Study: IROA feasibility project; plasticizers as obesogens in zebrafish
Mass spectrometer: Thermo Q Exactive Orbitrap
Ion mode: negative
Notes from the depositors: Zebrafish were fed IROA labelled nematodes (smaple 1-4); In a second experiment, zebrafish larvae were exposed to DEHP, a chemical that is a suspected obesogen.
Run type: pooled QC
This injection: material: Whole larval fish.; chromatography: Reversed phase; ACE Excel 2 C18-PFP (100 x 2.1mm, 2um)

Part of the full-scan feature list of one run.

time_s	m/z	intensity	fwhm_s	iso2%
462	109.066	6.7e4	2	-
462	301.025	4.2e5	2	-
462	307.041	2.0e5	2	-
462	343.140	1.8e5	2	-
462	217.072	1.7e5	2	-
462	365.120	1.3e5	1	-
462	207.042	1.3e5	2	32
462	211.062	1.3e5	2	-
462	256.043	7.1e4	1	-
462	369.012	8.7e4	2	-
463	270.145	1.7e5	2	-
463	259.108	1.2e5	2	-
463	262.128	9.5e4	2	-
463	241.120	7.5e4	2	-
463	138.056	2.6e5	2	-
463	182.045	8.4e4	2	-
463	215.092	8.1e4	2	-
463	184.062	7.6e4	2	-
464	172.097	5.4e5	2	-
464	201.077	1.3e5	3	-
465	157.051	1.4e5	3	-
465	198.936	8.2e4	44	-
465	301.176	3.8e5	2	2
465	255.084	1.1e5	2	-
465	146.961	1.7e5	44	-
465	141.056	8.8e4	2	-
465	170.082	7.0e4	2	-
465	225.007	6.9e4	2	11
466	293.115	2.9e5	2	-
466	257.102	8.3e4	3	-
466	218.946	6.7e4	16	-
466	145.087	5.1e5	2	-
466	182.045	6.5e4	2	-
467	213.076	6.8e4	4	-
467	353.145	1.0e5	2	-
467	229.107	1.2e5	3	-
467	303.144	7.8e4	3	-
467	92.025	7.0e4	2	-
467	252.087	9.8e4	2	-
467	330.029	9.3e4	2	-
